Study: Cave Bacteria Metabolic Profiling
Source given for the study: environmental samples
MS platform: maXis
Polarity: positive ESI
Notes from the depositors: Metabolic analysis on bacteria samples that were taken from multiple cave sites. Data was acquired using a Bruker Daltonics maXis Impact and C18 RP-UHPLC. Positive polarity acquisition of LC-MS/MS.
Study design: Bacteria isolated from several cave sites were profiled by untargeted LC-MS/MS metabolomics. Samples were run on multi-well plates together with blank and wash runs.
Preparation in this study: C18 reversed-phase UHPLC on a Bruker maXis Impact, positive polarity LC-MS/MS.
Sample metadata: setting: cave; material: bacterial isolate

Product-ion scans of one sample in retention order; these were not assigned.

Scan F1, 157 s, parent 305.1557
strong (>30%): 305.1570
medium (5-30%): 198.0709 278.2229 120.0825 235.9803 207.9003 93.9907 253.8997 156.0810 194.1045 251.1200 167.9502 227.8977 288.1449 191.9614 173.0780 97.9690 176.9409 209.8768 247.1261 130.0711 207.0497 226.9085 177.0221 194.1411 206.9241 266.1010 188.0760

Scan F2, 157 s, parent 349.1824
strong (>30%): 349.1822
medium (5-30%): 285.0846 281.0583 251.2020 315.8310 158.9987 177.0467 113.9887 140.0672 178.1433 271.0133 144.0361 152.0048 257.1343 101.9496 199.9863 265.0547 227.0313 248.0238 337.6853 228.0298 267.0760 221.0836 308.9275 84.0780 167.0795 255.0126 263.9168

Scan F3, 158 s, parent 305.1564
strong (>30%): 305.1546
medium (5-30%): 255.9280 216.0441 138.1293 152.0508 263.8461 129.9761 214.8740 180.8906 255.0860 184.9354 219.1286 225.1069 116.9837 253.9697 107.0682 110.9763 219.0374 143.0242 211.9412 164.0845 188.8676 111.8640 124.1131 168.0137 219.0958 190.9495 176.9279

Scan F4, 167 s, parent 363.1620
strong (>30%): 363.1629
medium (5-30%): 317.1083 305.1701 172.0928 307.1214 297.1638 87.0496 130.0851 157.1000 260.9647 67.9881 276.9530 341.9053 198.8753 323.0475 119.0895 360.2455 309.6801 253.1567 276.8571 130.0262 154.9397 285.2883 246.0064 260.9069 137.0081 220.8715 225.0804

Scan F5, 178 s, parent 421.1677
strong (>30%): 421.1674 363.1632
medium (5-30%): 172.0938 364.1633 155.0066 331.2104 305.1536 319.1299 217.1443 240.9228 281.0668 322.0870 93.0413 292.1615 339.0209 131.0914 255.1022 277.9031 367.2056 253.0712 298.0244 188.1090 277.8104 253.1756 303.1006 317.1190 317.1509 190.8893

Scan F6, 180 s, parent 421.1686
strong (>30%): 421.1685 363.1615
medium (5-30%): 364.1636 331.2184 339.1962 172.0972 305.1580 314.2110 202.1021 261.1347 189.0439 314.8751 343.9760 327.0143 149.0583 157.0675 158.0855 211.1174 248.0525 274.0856 283.0764 96.9761 333.8253 202.1317 279.0508 115.0057 171.0550 177.0392

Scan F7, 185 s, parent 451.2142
strong (>30%): 451.2136 393.2091
weak (<5%): 394.2146 172.0988 359.2361 435.2155 272.8754 359.3586 175.0371 274.3287 342.2364 372.7949 262.8653 254.8637 84.9589 111.0642 362.3983 376.9378 175.9930 293.9849 363.1328 141.9564 156.0127 257.9256 271.0713 339.2068 242.9165 314.0603

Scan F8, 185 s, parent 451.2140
strong (>30%): 451.2144
medium (5-30%): 393.2083 394.2115
weak (<5%): 254.1047 341.2371 435.2102 172.0979 393.2731 359.2460 395.2063 290.0549 328.9651 266.0527 241.7438 158.0753 346.2689 411.8480 426.7694 409.4794 216.9536 110.0756 166.9230 300.0623 110.0255 210.0643 214.1607 282.2907 188.9933

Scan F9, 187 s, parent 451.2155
strong (>30%): 451.2138
medium (5-30%): 393.2100 394.2148 129.1007 130.0884 332.8200 197.1270 240.1243 357.8226 172.0950 281.8971 105.0336 142.0845 267.0266 207.9610 306.0735 166.9900 130.9821 211.0279 401.0645
weak (<5%): 401.0048 64.0079 365.0641 226.0984 219.0818 144.0651 409.1904 231.0814

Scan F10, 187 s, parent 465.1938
strong (>30%): 465.1942 407.1883
medium (5-30%): 408.1913 349.1836 172.0958
weak (<5%): 232.9251 169.9951 223.1470 191.0871 136.0650 287.0366 155.9633 116.1468 219.8327 391.1920 272.8923 350.2050 269.1454 296.8792 365.1856 231.0510 336.1501 370.1405 392.9931 129.1097 286.2625 370.8407 387.1391

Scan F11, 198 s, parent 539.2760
strong (>30%): 539.2759
medium (5-30%): 481.2682
weak (<5%): 482.2706 437.2375 186.1135 239.0970 433.1943 429.0693 483.2720

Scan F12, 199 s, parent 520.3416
strong (>30%): 103.0410 133.0885
medium (5-30%): 130.0871 89.0612 172.0989 191.0680 401.8195 224.9585 300.9598 202.1094 303.3543 416.4463 335.9767 381.8830 110.0774 156.0849 197.1272 261.1452 328.8300 195.1246 186.1133 221.1348 382.0695 465.1567 221.9781 407.2167 109.0288 158.0909

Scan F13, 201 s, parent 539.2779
strong (>30%): 539.2775
medium (5-30%): 172.1015 254.1040 481.2712 186.1165 482.2633 255.1136
weak (<5%): 140.0201 537.2858 285.0316 358.9920 378.9974 156.0188 245.1290 376.9953 307.0144 328.9859 213.7955 323.9719 287.0266 321.4009 131.0590 141.0724 185.0741 471.4771 113.0718 360.9953 459.5416

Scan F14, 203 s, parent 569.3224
strong (>30%): 569.3238 156.0141 285.0251
medium (5-30%): 287.0227 108.0471 157.0179 286.0257 158.0097 92.0522
weak (<5%): 288.0211

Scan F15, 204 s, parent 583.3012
strong (>30%): 583.3013
medium (5-30%): 525.2952
weak (<5%): 526.2942 140.0160 527.2966 536.6841 275.1332 93.0463 309.1803 391.0925 525.3973 500.8409 365.1598 324.9582 497.5366 556.1572 366.3611 581.4862 186.1184 200.8870 345.1648 485.9351 470.8877 448.5183 448.9099 448.9906 580.4800 256.1223

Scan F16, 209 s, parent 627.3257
strong (>30%): 627.3274
medium (5-30%): 569.3178
weak (<5%): 570.3213 239.9514 492.4633 462.7057 493.8449 328.9980 433.2156 414.1476 363.1706 405.4039 571.3127 624.0397 128.1125 357.9101 126.0889 465.9181 370.7874 341.2455 345.1496 463.2104 513.3466 272.0849 545.2086 580.2829 187.1174 308.0205

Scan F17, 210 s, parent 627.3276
strong (>30%): 627.3281
medium (5-30%): 570.3200 569.3209 211.1404 155.0110
weak (<5%): 593.1587 604.8541 342.9526 603.9647 319.1037 388.6826 446.2899 212.1004 341.9888 472.1179 602.8367 172.0283 484.4333 365.0763 568.1281 466.4725 506.9182 595.7225 238.0373 547.8071 546.3007 185.0082 377.9687

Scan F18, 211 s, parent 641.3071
strong (>30%): 641.3059
medium (5-30%): 583.2984
weak (<5%): 343.9877 529.8125 398.2124 197.1294 127.0888 409.3764 533.1303 526.4686 602.1926 501.7310 350.9463 437.4940 512.1365 494.3758 554.2369 410.0484 559.3871 172.0961 217.1236 336.4058 353.2083 323.2335 637.7859 356.9185 403.0345 496.9382

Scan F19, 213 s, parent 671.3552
strong (>30%): 671.3520
medium (5-30%): 614.3443
weak (<5%): 238.0892 446.9281 172.0977 426.1224 448.8928 636.8422 341.8342 624.2886 443.2126 595.8433 275.1034 545.7197 629.3898 493.3198 619.5544 504.0532 590.3295 318.0757 449.4615 581.1744 551.1756 239.0134 436.4882 495.2776 498.4546 498.5034

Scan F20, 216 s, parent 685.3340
strong (>30%): 685.3331
medium (5-30%): 627.3361 131.0973 568.9470 163.1000 508.0995 540.4382 130.0864 479.8799 678.2565 490.3392 204.2164 363.1298 486.5259 532.4549 289.1924 318.1107 497.4382 622.4316 182.0833 300.9584 372.4465 534.5348 203.1129 346.9207 551.5016 342.2051 428.8715

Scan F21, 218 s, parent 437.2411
strong (>30%): 437.2414
medium (5-30%): 166.1197 159.9724 158.0799 401.1010 172.0964 381.9126 292.1376 368.0253 129.1018 227.9129 371.0479 388.9213 274.9846 100.0751 239.0594 246.7204 248.9485 263.0751 104.9595 211.1459 307.1352 313.1774 208.9363 168.0751 328.1731 331.9215 314.6742

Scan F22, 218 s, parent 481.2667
strong (>30%): 481.2669
medium (5-30%): 172.0956 174.9027 175.0315 230.9207 86.1017 116.9895 121.0774 228.1531 107.0881 141.0739 421.4246 259.0924 230.1692 286.0540 240.0993 271.0630 142.0877 197.1265 198.0066 331.6645 160.9772 246.9171 354.1820 430.2355 354.2381 451.9089 262.1377

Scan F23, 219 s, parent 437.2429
strong (>30%): 437.2429
medium (5-30%): 140.0863 246.9265 202.1046 144.0501 221.1340 141.9630 379.2446 350.0193 257.0646 223.1290 333.9345 155.0831 183.0315 233.7628 247.0983 154.1236 313.1053 359.2239 376.2274 159.0912 199.1130 355.3351 234.1824 276.9527 307.9230 184.0144 207.2102

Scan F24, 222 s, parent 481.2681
strong (>30%): 481.2672
medium (5-30%): 172.0990 245.0831 210.9582 129.0999 335.9657 254.1064 182.7976 479.2870 166.0864 430.2891 240.9364 253.0930 238.1536 162.0458 176.1273 286.9692 211.0477 227.0345 135.0182 253.1342 356.7304 397.2170 417.4960 84.0828 245.1119 295.1282 427.3829

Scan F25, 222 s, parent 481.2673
strong (>30%): 481.2658
medium (5-30%): 172.0985 479.2727 91.0569 229.0753 275.0797 134.0749 277.1441 129.9752 288.0607 203.1070 336.2116 381.1819 120.0793 279.1597 162.0758 195.1245 303.8894 220.9385 310.8804 359.7772 274.9742 373.3635 95.0102 112.0863 144.0641 415.1704 466.2178

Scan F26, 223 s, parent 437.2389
strong (>30%): 437.2392
medium (5-30%): 284.1880 295.1925 320.9799 172.1060 106.0373 268.1738 173.0931 292.0690 292.1642 329.9356 327.1110 253.0799 433.2125 182.0964 202.1057 226.0288 260.1104 223.0620 263.0810 369.2039 179.0035 213.0910 224.1261 105.0305 116.0730 193.0282 319.0505

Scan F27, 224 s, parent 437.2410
strong (>30%): 437.2378
medium (5-30%): 197.1352 153.1425 263.0839 287.1939 207.1237 159.1007 355.1354 83.0632 383.9107 174.9942 402.9131 136.0800 181.0356 270.0844 93.0459 215.1501 243.0553 253.1017 349.6910 153.0663 293.0173 318.0249 156.9866 410.9851 197.0086 254.0767 299.3425

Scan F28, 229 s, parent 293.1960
strong (>30%): 230.1081 212.0977 248.1181
medium (5-30%): 194.0862 157.0553 193.1229 171.0695 257.1187 153.0601 207.0893 239.1071 189.0807 231.1098 175.0657 138.1297 213.1004 195.0906 202.1276 249.1233
weak (<5%): 214.1034 158.0511 139.0442 193.0748 84.9595 216.0918 161.0494 253.1182 156.1391

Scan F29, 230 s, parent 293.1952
strong (>30%): 212.0968 230.1078 248.1176 194.0853
medium (5-30%): 202.1264 213.1004 171.0700 257.1191 157.0547 193.1174 207.0891 239.1077 189.0821 175.0650 154.0631 252.1147 138.1225 170.0575 231.1075 158.0520 153.0575 110.0740 225.1048 155.0640 100.8912 111.0521 182.0524 216.0975

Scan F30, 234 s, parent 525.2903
strong (>30%): 525.2880
medium (5-30%): 186.1121 178.9998 282.1285 160.9886 354.0708 84.0476 335.7908 101.0611 275.0848 440.8479 242.9427 469.0394 105.0727 389.8755 402.3849 488.2473 84.0822 320.9084 468.9920 161.0264 357.9865 378.1962 502.5999 493.1658 277.0168 387.4536 405.9095

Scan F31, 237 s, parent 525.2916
strong (>30%): 525.2897
medium (5-30%): 186.1064 337.0093 214.9835 403.9505 314.7643 419.1648 167.1273 349.0291 271.9820 258.0650 266.9829 253.1550 493.8603 370.1047 201.0802 272.9663 336.9764 231.1280 283.0515 280.1628 464.9982 185.0503 212.9395 259.9461 376.0365 421.2062 453.4291

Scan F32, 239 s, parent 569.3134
strong (>30%): 569.3176 129.1057
medium (5-30%): 456.9522 389.9696 393.8930 84.0785 144.9929 273.1364 101.1110 329.1579 486.5752 418.9928 173.1314 520.2749 263.0956 271.1787 320.6734 403.1148 499.9028 499.9561 296.9044 500.5252 243.0945 375.0378 485.1235 270.1093 349.9795 371.1063

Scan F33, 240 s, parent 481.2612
strong (>30%): 481.2650
medium (5-30%): 248.8998 172.1040 372.8885 349.0054 448.0550 147.0850 340.9201 109.1042 167.0135 258.1087 173.1024 92.9572 145.0621 444.1631 351.1439 308.3843 271.1947 365.8475 102.0906 212.1503 283.0771 370.9450 143.1175 190.0722 221.7739 319.2507 86.0945

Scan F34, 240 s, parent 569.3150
strong (>30%): 569.3160
medium (5-30%): 233.1441 264.0602 158.0859 399.0775 193.9947 217.0042 345.2389 370.6770 399.0498 516.4183 181.1335 268.1198 373.4453 146.0117 214.9331 231.9437 355.1483 397.2332 427.7859 466.5365 228.1720 395.2587 199.0327 265.0819 164.0826 478.8706 327.9253

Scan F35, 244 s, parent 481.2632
strong (>30%): 481.2627
medium (5-30%): 373.1570 212.1357 340.7584 145.0811 156.1399 162.0391 168.1121 227.0622 262.9951 368.3230 301.8943 339.2336 298.9185 359.1751 408.9940 402.3799 405.0439 171.0761 239.1492 293.1650 392.6977 396.9575 113.0298 121.8956 320.9013 378.2196 130.0853

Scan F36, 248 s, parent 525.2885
strong (>30%): 525.2883
medium (5-30%): 456.3819 448.5007 368.0826 399.8002 353.2213 438.0257 461.2784 381.1749 223.0899 311.1127 399.4108 159.0695 197.1226 129.1031 140.0881 173.0080 190.0720 213.0544 229.0945 333.9166 419.9893 414.9571 448.8965 154.1270 329.1319 503.1022 392.2487

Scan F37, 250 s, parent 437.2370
strong (>30%): 437.2348
medium (5-30%): 226.0656 110.0678 277.0919 385.6974 102.0683 245.1528 278.9480 159.9732 299.0376 233.1133 303.6996 265.8976 374.0633 293.1681 348.8635 290.9498 297.1294 334.0652 393.2489 213.0948 126.0875 130.0874 216.1291 294.9576 137.0863 296.8862 76.0415

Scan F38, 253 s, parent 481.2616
strong (>30%): 481.2621
medium (5-30%): 172.0938 211.0653 107.0621 235.1539 255.9790 197.1185 344.8686 187.0418 110.0727 331.2123 288.1488 248.9128 282.0838 181.0954 283.0762 130.0891 302.0284 208.1271 184.1550 246.0590 452.9223 173.1280 213.0569 398.8976 210.1624 156.0774 199.0769

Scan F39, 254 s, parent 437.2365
strong (>30%): 437.2361 158.0828
medium (5-30%): 172.0965 387.0844 170.1178 101.9498 97.9949 241.7719 323.3581 356.1649 241.0924 260.1078 224.9222 308.1217 142.0182 170.0867 287.7173 345.4117 226.9493 281.9572 242.1832 304.0633 383.8023 418.1859 171.1200 295.1180 362.8456 141.9590

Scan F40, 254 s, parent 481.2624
strong (>30%): 481.2609
medium (5-30%): 129.1030 254.1014 84.0436 172.1002 208.0642 245.0903 159.0066 393.2330 116.0676 302.0700 359.3554 362.8607 279.1172 291.0514 171.9688 314.2229 330.0011 418.1534 215.0287 396.0524 140.0847 219.9890 286.1113 110.0708 225.0654 351.0201 479.0303

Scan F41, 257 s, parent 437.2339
strong (>30%): 437.2358
medium (5-30%): 172.0919 375.1584 175.1198 330.1337 84.0780 109.0724 421.0105 339.8914 316.3821 158.9961 203.1073 358.4167 158.0892 183.0703 257.8327 358.0066 383.4391 134.1008 347.9496 227.0222 114.0905 291.0641 129.0687 214.9173 268.9751 313.8979 371.1573

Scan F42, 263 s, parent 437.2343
strong (>30%): 437.2347
medium (5-30%): 226.0708 202.1053 333.0475 256.0929 102.0921 124.1283 174.0415 274.1506 380.1609 158.0817 124.9002 156.1118 169.0999 352.3573 278.0414 129.1049 418.2090 141.0836 228.8649 309.0356 377.9395 379.1384 385.0483 331.9637 277.1042 336.9039 217.0030

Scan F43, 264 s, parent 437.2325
strong (>30%): 437.2335
medium (5-30%): 307.2489 172.0982 311.9813 282.0029 363.2268 206.9324 334.8816 262.1788 269.8232 371.2758 152.0382 207.1498 404.8858 333.8386 110.0795 227.9185 264.9832 434.3618 160.1058 246.9165 361.1776 111.0598 159.0888 203.1496 128.0476 157.0938 181.0500

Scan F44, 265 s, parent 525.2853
strong (>30%): 525.2863
medium (5-30%): 158.0825 254.0958 110.0744 133.0600 441.3079 244.1704 140.9975 139.0088 319.9666 371.4214 471.4022 500.2413 382.9252 467.7108 302.1726 325.1502 345.1851 321.9074 366.0737 448.8015 522.7844 305.3634 239.1172 423.5101 233.0638 443.2141 239.9633

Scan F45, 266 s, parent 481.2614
strong (>30%): 481.2585
medium (5-30%): 172.0932 265.1001 434.9386 438.2114 428.2405 243.0608 276.8167 72.0815 172.8689 348.0575 400.6936 306.0381 315.2132 294.9808 413.9157 358.9817 241.9724 247.0874 285.0391 170.0648 197.1601 317.0970 112.0909 353.1193 424.0181 430.9473 210.9236

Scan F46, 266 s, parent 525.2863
strong (>30%): 525.2873
medium (5-30%): 277.1045 226.1547 344.0934 303.1483 501.4032 87.0493 203.1216 392.2159 254.0974 416.8610 384.2339 285.0995 331.2582 84.0872 215.0328 508.1765 508.4695 110.0755 307.9746 370.1512 384.1716 140.0727 317.1431 325.1974 399.1671 448.9328 483.9975

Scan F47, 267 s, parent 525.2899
strong (>30%): 525.2881
medium (5-30%): 101.0606 395.2696 136.0836 163.0043 320.9926 336.0457 499.1989 158.0905 363.1661 339.1208 273.1748 353.0826 379.8095 120.0828 298.8725 86.0951 422.2730 130.0896 404.8872 197.1326 301.0828 339.4052 370.6914 483.0107 489.1682 87.1033 172.1024

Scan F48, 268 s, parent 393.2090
strong (>30%): 393.2101
medium (5-30%): 142.9483 329.0729 318.8878 339.6799 171.0446 84.9609 78.0550 285.1140 348.1967 149.0239 296.0920 175.9854 167.0388 244.9846 136.0696 215.0113 225.0594 114.0802 345.2566 165.0971 251.0703 268.0768 95.0887 197.0265 214.1174 295.0702 182.0625

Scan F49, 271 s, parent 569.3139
strong (>30%): 569.3160
medium (5-30%): 130.0374 106.0587 175.0320 362.3987 331.2158 331.7762 483.0240 331.1574 475.7509 207.1224 339.2255 370.2435 126.0405 172.0988 274.1381 465.1578 508.8019 566.9083 318.0894 409.4073 498.1377 544.2881 169.9907 441.2883 166.1023 370.8749 347.0352

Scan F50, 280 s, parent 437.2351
strong (>30%): 437.2355
medium (5-30%): 275.1298 172.0994 210.9528 115.0526 172.1460 241.9327 207.1076 299.2336 344.0421 369.0666 130.0873 190.8288 261.0994 126.9684 163.0041 332.7040 337.7921 129.1052 246.1246 383.2184 317.8910 144.1009 287.0702 309.3511 331.1612 111.0560 129.0645

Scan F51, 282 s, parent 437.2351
strong (>30%): 437.2360
medium (5-30%): 230.0822 374.8364 162.0136 371.0246 167.0851 158.0831 248.0276 87.0458 109.1060 221.1079 261.0385 291.0888 354.0209 227.0859 123.1121 124.0070 137.0965 184.1013 213.1209 410.9899 144.0700 311.1650 350.7857 416.1927 179.1003 203.1448 229.1063
